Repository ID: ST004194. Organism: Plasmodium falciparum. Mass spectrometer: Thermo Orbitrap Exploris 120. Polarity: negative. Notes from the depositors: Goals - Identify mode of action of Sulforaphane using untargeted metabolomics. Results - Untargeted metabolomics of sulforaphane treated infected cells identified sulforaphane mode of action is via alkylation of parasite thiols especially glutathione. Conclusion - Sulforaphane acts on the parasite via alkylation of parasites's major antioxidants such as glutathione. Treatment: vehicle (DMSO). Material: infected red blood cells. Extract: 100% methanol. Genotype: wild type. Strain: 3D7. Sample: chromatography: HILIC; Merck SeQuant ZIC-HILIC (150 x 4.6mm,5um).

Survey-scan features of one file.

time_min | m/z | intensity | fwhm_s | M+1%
2.48 | 850.555 | 8.8e4 | 16 | -
2.48 | 353.200 | 8.8e4 | 5 | -
2.48 | 509.477 | 7.2e4 | 7 | -
2.50 | 865.572 | 1.9e5 | 30 | -
2.50 | 417.769 | 1.6e5 | 21 | -
2.50 | 326.188 | 1.1e5 | 15 | -
2.50 | 403.249 | 1.1e5 | 22 | -
2.50 | 318.143 | 9.1e4 | 11 | -
2.51 | 867.559 | 2.6e5 | 35 | -
2.51 | 283.256 | 2.5e5 | 8 | -
2.53 | 297.153 | 2.0e5 | 12 | -
2.53 | 750.508 | 7.5e4 | 7 | -
2.54 | 515.328 | 5.1e5 | 17 | -
2.54 | 672.469 | 2.4e5 | 19 | -
2.54 | 255.241 | 1.2e5 | 14 | -
2.54 | 312.172 | 9.5e4 | 14 | -
2.56 | 249.150 | 7.3e5 | 25 | 17
2.56 | 317.139 | 3.4e5 | 18 | -
2.56 | 814.553 | 1.1e5 | 23 | -
2.56 | 721.501 | 8.1e4 | 10 | -
2.56 | 189.132 | 7.2e4 | 5 | -
2.57 | 281.240 | 2.3e5 | 5 | -
2.57 | 814.524 | 1.1e5 | 12 | -
2.57 | 255.224 | 1.0e5 | 8 | -
2.57 | 892.571 | 7.6e4 | 14 | -
2.60 | 153.992 | 1.0e5 | 14 | -
2.62 | 339.327 | 9.1e4 | 22 | -
2.63 | 484.277 | 2.1e5 | 26 | -
2.63 | 657.474 | 1.7e5 | 28 | -
2.63 | 255.241 | 1.5e5 | 16 | -
2.63 | 783.521 | 8.9e4 | 9 | -
2.63 | 631.495 | 7.0e4 | 12 | -
2.65 | 817.544 | 4.9e5 | 45 | -
2.65 | 257.240 | 2.8e5 | 26 | -
2.65 | 633.510 | 2.1e5 | 31 | 35
2.65 | 854.556 | 9.4e4 | 15 | -
2.65 | 336.327 | 9.4e4 | 9 | -
2.65 | 207.139 | 8.6e4 | 13 | -
2.66 | 311.238 | 1.7e5 | 35 | -
2.66 | 633.474 | 1.7e5 | 21 | -
2.66 | 657.511 | 1.5e5 | 22 | -
2.66 | 340.122 | 1.4e5 | 7 | -
2.66 | 562.521 | 1.3e5 | 41 | -
2.66 | 641.515 | 1.1e5 | 24 | -
2.66 | 516.331 | 9.4e4 | 16 | -
2.68 | 659.490 | 6.7e5 | 28 | -
2.68 | 537.508 | 4.4e5 | 48 | -
2.68 | 683.490 | 2.5e5 | 21 | -
2.68 | 295.155 | 2.4e5 | 10 | -
2.68 | 609.474 | 1.9e5 | 34 | -
2.68 | 610.514 | 1.2e5 | 15 | -
2.68 | 684.461 | 1.1e5 | 17 | -
2.68 | 623.490 | 1.1e5 | 25 | -
2.68 | 85.029 | 7.7e4 | 5 | -
2.70 | 277.144 | 2.1e5 | 19 | -
2.70 | 636.530 | 1.8e5 | 21 | -
2.70 | 750.508 | 1.6e5 | 21 | -
2.70 | 327.291 | 8.8e4 | 22 | -
2.71 | 866.555 | 5.1e5 | 34 | -
2.71 | 534.489 | 2.3e5 | 35 | -
2.71 | 255.224 | 2.2e5 | 21 | -
2.71 | 271.228 | 2.2e5 | 34 | -
2.71 | 659.526 | 1.9e5 | 17 | -
2.71 | 662.537 | 1.6e5 | 36 | -
2.71 | 681.510 | 1.4e5 | 26 | -
2.73 | 195.139 | 4.9e5 | 10 | -
2.73 | 509.289 | 4.2e5 | 29 | 35
2.73 | 250.145 | 2.7e5 | 29 | -
2.73 | 856.571 | 1.2e5 | 27 | -
2.73 | 129.056 | 1.1e5 | 15 | -
2.73 | 754.313 | 1.1e5 | 21 | -
2.73 | 759.501 | 1.1e5 | 13 | -
2.74 | 685.505 | 6.1e5 | 29 | 44
2.74 | 636.493 | 3.4e5 | 36 | -
2.74 | 312.299 | 2.3e5 | 31 | -
2.74 | 327.233 | 2.3e5 | 29 | -
2.74 | 802.560 | 2.0e5 | 25 | -
2.74 | 830.556 | 1.5e5 | 32 | -
2.74 | 287.238 | 1.4e5 | 8 | -
2.74 | 214.189 | 1.1e5 | 13 | -
2.74 | 93.842 | 9.1e4 | 35 | -
2.74 | 257.176 | 9.0e4 | 5 | -
2.74 | 93.618 | 7.5e4 | 22 | -
2.76 | 483.273 | 6.8e5 | 28 | -
2.76 | 662.509 | 6.5e5 | 41 | -
2.76 | 790.541 | 6.1e5 | 46 | -
2.76 | 267.233 | 5.9e5 | 32 | -
2.76 | 687.521 | 3.8e5 | 32 | 51
2.76 | 894.587 | 3.1e5 | 20 | -
2.76 | 660.493 | 3.0e5 | 33 | -
2.76 | 512.308 | 3.0e5 | 28 | -
2.76 | 295.264 | 2.8e5 | 20 | -
2.76 | 711.521 | 2.5e5 | 24 | 61
2.76 | 312.291 | 2.2e5 | 15 | -
2.76 | 86.173 | 2.1e5 | 24 | -
2.76 | 754.540 | 1.5e5 | 37 | -
2.76 | 299.223 | 1.3e5 | 23 | -
2.76 | 710.477 | 1.3e5 | 42 | -
2.76 | 239.165 | 1.2e5 | 22 | -
2.76 | 153.992 | 1.1e5 | 10 | -
2.77 | 90.952 | 2.9e5 | 48 | -
2.77 | 609.510 | 2.4e5 | 36 | -
2.77 | 220.147 | 2.3e5 | 12 | -
2.77 | 752.525 | 2.1e5 | 29 | -
2.77 | 309.222 | 2.1e5 | 33 | -
2.77 | 307.264 | 1.7e5 | 22 | -
2.77 | 479.374 | 1.6e5 | 36 | -
2.77 | 225.186 | 1.5e5 | 28 | -
2.77 | 522.489 | 1.4e5 | 21 | -
2.77 | 653.480 | 1.1e5 | 16 | -
2.77 | 656.498 | 1.0e5 | 19 | -
2.77 | 169.098 | 8.7e4 | 22 | -
2.79 | 801.577 | 5.6e5 | 45 | -
2.79 | 780.539 | 3.7e5 | 50 | -
2.79 | 336.327 | 1.7e5 | 38 | -
2.79 | 331.264 | 1.7e5 | 34 | -
2.79 | 88.061 | 1.1e5 | 43 | -
2.79 | 840.567 | 1.0e5 | 36 | -
2.79 | 129.092 | 9.9e4 | 5 | -
2.80 | 267.160 | 3.6e5 | 23 | -
2.80 | 297.280 | 2.8e5 | 29 | -
2.80 | 508.474 | 2.2e5 | 40 | -
2.80 | 309.280 | 1.8e5 | 38 | -
2.80 | 283.274 | 1.5e5 | 8 | -
2.80 | 713.536 | 1.3e5 | 35 | -
2.80 | 268.236 | 1.3e5 | 32 | -
2.80 | 84.948 | 1.3e5 | 51 | -
2.80 | 687.481 | 8.7e4 | 7 | -
2.82 | 635.526 | 4.6e5 | 28 | -
2.82 | 896.603 | 2.9e5 | 49 | -
2.82 | 655.495 | 2.1e5 | 33 | -
2.82 | 804.540 | 2.0e5 | 36 | -
2.82 | 892.572 | 8.9e4 | 8 | -
2.82 | 727.512 | 8.8e4 | 19 | -
2.83 | 283.256 | 4.9e5 | 26 | -
2.83 | 612.529 | 2.5e5 | 49 | -
2.83 | 221.082 | 2.1e5 | 28 | -
2.83 | 698.486 | 1.3e5 | 12 | -
2.83 | 243.197 | 1.2e5 | 15 | -
2.83 | 243.160 | 8.8e4 | 15 | -
2.85 | 722.514 | 5.3e5 | 51 | -
2.85 | 213.186 | 3.9e5 | 26 | -
2.85 | 302.221 | 3.8e5 | 29 | -
2.85 | 388.155 | 3.1e5 | 47 | -
2.85 | 223.170 | 1.7e5 | 21 | -
2.85 | 321.207 | 1.5e5 | 20 | -
2.85 | 299.259 | 1.5e5 | 29 | -
2.85 | 684.493 | 1.2e5 | 26 | -
2.85 | 129.056 | 1.1e5 | 6 | -
2.85 | 753.528 | 1.1e5 | 39 | -
2.85 | 171.066 | 9.0e4 | 5 | -
2.86 | 832.571 | 4.3e5 | 52 | -
2.86 | 651.521 | 2.0e5 | 36 | 53
2.86 | 242.221 | 1.8e5 | 26 | -
2.86 | 649.505 | 1.5e5 | 41 | -
2.86 | 805.543 | 1.3e5 | 36 | -
2.86 | 681.529 | 1.2e5 | 60 | -
2.86 | 313.238 | 1.1e5 | 20 | -
2.86 | 227.165 | 1.1e5 | 15 | -
2.86 | 333.207 | 1.0e5 | 9 | -
2.86 | 825.551 | 1.0e5 | 6 | -
2.88 | 185.155 | 5.5e5 | 24 | -
2.88 | 805.580 | 2.4e5 | 45 | -
2.88 | 187.134 | 2.2e5 | 18 | -
2.88 | 897.606 | 1.9e5 | 35 | -
2.88 | 326.306 | 1.6e5 | 42 | -
2.88 | 172.142 | 1.5e5 | 25 | -
2.88 | 616.471 | 1.5e5 | 37 | -
2.88 | 736.532 | 1.2e5 | 47 | -
2.88 | 756.555 | 1.1e5 | 9 | -
2.88 | 832.608 | 8.8e4 | 6 | -
2.89 | 791.545 | 3.6e5 | 53 | -
2.89 | 524.300 | 2.2e5 | 25 | -
2.89 | 758.572 | 2.1e5 | 21 | -
2.89 | 538.521 | 2.0e5 | 29 | -
2.89 | 765.569 | 1.8e5 | 44 | -
2.89 | 79.391 | 1.8e5 | 51 | -
2.89 | 895.591 | 1.7e5 | 27 | -
2.89 | 205.123 | 1.7e5 | 20 | -
2.89 | 340.122 | 1.3e5 | 13 | -
2.89 | 241.181 | 1.2e5 | 6 | -
2.89 | 789.528 | 1.1e5 | 18 | -
2.89 | 311.187 | 9.9e4 | 5 | -
2.89 | 207.139 | 9.8e4 | 11 | -
2.89 | 223.134 | 9.4e4 | 7 | -
2.89 | 161.045 | 9.2e4 | 7 | -
2.89 | 489.313 | 7.7e4 | 10 | -
2.91 | 823.581 | 7.0e5 | 49 | -
2.91 | 91.287 | 5.9e5 | 48 | -
2.91 | 766.522 | 3.3e5 | 7 | -
2.91 | 597.305 | 2.8e5 | 27 | -
2.91 | 833.575 | 2.0e5 | 36 | -
2.91 | 94.066 | 1.7e5 | 48 | -
2.91 | 207.103 | 1.4e5 | 36 | -
2.91 | 778.523 | 1.4e5 | 36 | -
2.91 | 91.063 | 1.3e5 | 45 | -
2.91 | 73.725 | 1.1e5 | 43 | -
2.91 | 809.575 | 1.1e5 | 39 | -
2.91 | 169.123 | 9.8e4 | 6 | -
2.92 | 688.493 | 7.5e5 | 54 | -
